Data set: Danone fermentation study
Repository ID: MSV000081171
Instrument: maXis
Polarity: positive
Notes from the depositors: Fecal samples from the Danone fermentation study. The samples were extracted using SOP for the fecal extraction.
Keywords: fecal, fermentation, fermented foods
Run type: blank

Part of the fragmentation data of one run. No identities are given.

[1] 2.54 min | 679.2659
       MZ intensity
-------------------
  365.135       100
  337.105        54
  366.143        26
  367.138         7
  338.103         7
  511.506         4
  636.459         4
  578.687         4
  278.975         4
  540.569         4
  602.078         3
  570.024         3
  105.029         3
  524.967         3

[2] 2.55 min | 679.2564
       MZ intensity
-------------------
  365.137       100
  337.104        47
  366.140        26
  338.110        11
  339.115         6
  367.143         6
  581.153         5
  497.075         4
  592.208         4
  397.049         3
  433.699         3

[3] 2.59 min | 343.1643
       MZ intensity
-------------------
  163.075       100
  105.034        14
  164.076        10
   77.040         6
  164.925         4
  313.074         4
  253.023         3
  322.849         3
  226.969         3
  141.016         3
  255.064         3

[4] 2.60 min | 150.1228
       MZ intensity
-------------------
  105.034       100
  128.022        49
  135.103        22
  122.021        18
  126.997        14
  106.039        11
  132.002         9

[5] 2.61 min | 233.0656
       MZ intensity
-------------------
  105.033       100
  215.020        78
  197.014        61
  209.072        35
  204.933        34
  226.945        34
  176.033        32
  226.965        31
  208.955        30
  100.992        28
  167.019        28
  209.029        22

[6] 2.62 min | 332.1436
       MZ intensity
-------------------
  149.060       100
  150.063        11
  234.809         3
  157.104         3

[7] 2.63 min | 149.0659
       MZ intensity
-------------------
  105.033       100
   99.004        25
  134.062        22
  135.104        18
   77.039        13
  105.002        11

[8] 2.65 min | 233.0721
       MZ intensity
-------------------
  105.037       100
  215.022        65
  204.997        38
  163.973        33
  141.994        30
  197.010        28
  164.918        27
  191.062        27

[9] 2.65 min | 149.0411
       MZ intensity
-------------------
  105.034       100
   84.961        12
  147.024         8
   95.049         7
  127.006         6
  115.034         6
   82.001         5
  135.108         5
  130.024         4
  132.001         4
   88.952         4
   93.068         4

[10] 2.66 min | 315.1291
       MZ intensity
-------------------
  149.059       100
  150.062        12
  105.034        10

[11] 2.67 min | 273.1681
       MZ intensity
-------------------
  273.167       100
  250.953        10
  214.921         7
  238.147         7
  265.264         6
  210.946         6
  246.074         6
  153.091         5
  223.003         5

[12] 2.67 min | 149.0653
       MZ intensity
-------------------
  105.033       100
  135.100        12
   95.053         8
  138.049         8
   84.959         6
  132.001         6

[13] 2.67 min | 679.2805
       MZ intensity
-------------------
  365.136       100
  337.104        67
  366.137        33
  338.105         9
  365.021         7
  587.547         5
  489.365         5
  505.295         4
  367.145         4
  398.011         4
  463.005         4
  347.239         4
  510.025         4
  190.953         3
  550.915         3
  571.066         3
  363.015         3
  585.472         3
  318.977         3
   83.023         3
  663.525         3

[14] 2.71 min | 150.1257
       MZ intensity
-------------------
  150.128       100
  105.033        29
  135.105        15
  106.038         5
  148.019         4
  136.110         3
  141.085         3
   80.990         3
  132.992         3

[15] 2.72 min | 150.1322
       MZ intensity
-------------------
  105.033       100
  135.108        22
   90.904        20
  108.990        20
  136.089        20
   77.040        18

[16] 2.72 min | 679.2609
       MZ intensity
-------------------
  365.134       100
  337.105        42
  366.137        20
  338.110        10
  399.884         5
  257.031         4
  340.113         4
  594.817         4
  288.940         3
  450.835         3
  499.018         3
  550.017         3
  637.549         3
  256.998         3
  677.295         3

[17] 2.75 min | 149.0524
       MZ intensity
-------------------
  105.033       100
  135.105        41
  134.097        34
   78.045        18
  136.109        18

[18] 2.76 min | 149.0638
       MZ intensity
-------------------
  105.034       100
  135.105        15
   83.049        10
  132.002        10
   95.045         9
  105.009         9
  106.037         7

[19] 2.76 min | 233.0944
       MZ intensity
-------------------
  215.023       100
  197.014        91
  189.142        51
  193.002        43
  211.042        43
  172.080        38
  210.070        37
  199.976        34
  116.979        31
  151.979        31
  154.936        28
  217.827        28
  228.959        28

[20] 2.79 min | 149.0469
       MZ intensity
-------------------
  105.035       100
  135.105        42
   95.050        16
  106.049        15
   77.037        14
  122.017        11
  131.004        11
  100.931         8
  135.172         8

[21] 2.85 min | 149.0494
       MZ intensity
-------------------
  105.033       100
  135.103        19
   93.948        10
  146.043        10
  141.090         9
  137.999         9
  122.106         8
  122.019         6
  121.099         5

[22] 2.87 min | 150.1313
       MZ intensity
-------------------
  105.032       100
  135.104        58
  106.036        12
   95.053        11
  106.053        11
  131.929        11
   77.038         8
  122.015         7
  137.006         7
  134.100         7

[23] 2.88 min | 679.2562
       MZ intensity
-------------------
  365.136       100
  337.104        70
  366.141        29
  338.100        13
  339.112        10
  337.059         6
  367.143         6
  105.038         5
  365.063         5
  364.954         4
  519.794         4
  610.480         4
  377.916         4
  264.040         4
  594.887         4
   82.945         4
  233.081         4
  529.592         4
  579.021         4
  549.940         3
  585.039         3
  500.790         3
  666.694         3

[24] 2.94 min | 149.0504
       MZ intensity
-------------------
  105.033       100
  109.989        10
   87.048         9
  106.048         7
  131.999         7
  135.105         7
  136.112         6

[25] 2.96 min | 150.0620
       MZ intensity
-------------------
  105.031       100
  150.065       100
  135.104        59
  116.966        26
  118.065        20
  126.937        18
  131.926        16

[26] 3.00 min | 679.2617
       MZ intensity
-------------------
  365.133       100
  337.104        71
  366.137        23
  338.113        12
  271.326         5
  337.038         5
  403.037         4
  617.608         4
  294.142         4
  430.829         4
  220.767         3
  257.059         3
  674.909         3

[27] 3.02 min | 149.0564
       MZ intensity
-------------------
  149.059       100
  105.035        11
  135.106         3
  123.964         2
  106.917         1
  106.035         1
  119.085         1

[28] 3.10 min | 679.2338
       MZ intensity
-------------------
  365.137       100
  337.103        52
  366.137        23
  338.107        17
  367.159         4
  312.984         4

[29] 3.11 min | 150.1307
       MZ intensity
-------------------
  150.128       100
  105.033        28
  135.104        15
  132.005         5
  146.034         5
  122.021         3
  127.971         3
  140.952         3
  118.985         3
   83.996         3

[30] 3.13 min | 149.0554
       MZ intensity
-------------------
  149.059       100
  105.033        19
  130.027         3
  135.106         2
   95.083         2
  136.100         2
  122.097         2
